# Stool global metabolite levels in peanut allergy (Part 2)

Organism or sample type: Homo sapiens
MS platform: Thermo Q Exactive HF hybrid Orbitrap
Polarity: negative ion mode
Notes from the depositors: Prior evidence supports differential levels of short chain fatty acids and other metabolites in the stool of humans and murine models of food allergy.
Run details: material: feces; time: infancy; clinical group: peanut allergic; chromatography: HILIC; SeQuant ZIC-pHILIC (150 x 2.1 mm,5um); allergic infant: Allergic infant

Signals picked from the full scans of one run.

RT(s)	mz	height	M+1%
759	117.0548	5.6e4	-
759	217.0351	5.5e4	-
759	235.1698	5.3e4	-
759	132.0657	5.1e4	-
759	199.0191	5.0e4	-
759	142.0502	4.3e4	-
760	399.0462	1.4e5	-
760	115.0755	1.2e5	-
760	110.9844	8.9e4	-
760	171.1382	8.7e4	-
760	190.0352	6.9e4	-
760	131.0706	5.8e4	-
760	129.0550	5.4e4	-
760	89.0085	5.0e4	-
760	156.9426	4.2e4	-
761	166.0537	9.6e4	-
761	95.9792	6.9e4	-
761	134.9603	5.0e4	-
761	94.9961	4.3e4	-
762	132.0661	4.7e4	-
762	91.0391	4.6e4	-
764	171.0293	1.2e5	-
764	90.0267	6.2e4	-
764	232.0282	5.2e4	-
764	182.0090	4.7e4	-
764	275.1246	4.7e4	-
764	115.0393	4.6e4	-
765	121.0286	1.1e5	-
765	113.0236	6.0e4	-
766	175.0243	2.5e5	-
766	96.9687	1.6e5	-
766	239.0341	4.1e4	-
768	209.0120	5.3e4	-
769	216.0182	5.8e4	-
769	146.0455	4.7e4	-
769	131.0707	4.4e4	-
770	329.1088	1.1e5	16
770	74.9927	6.1e4	-
772	127.0757	1.0e5	-
772	329.0877	9.2e4	-
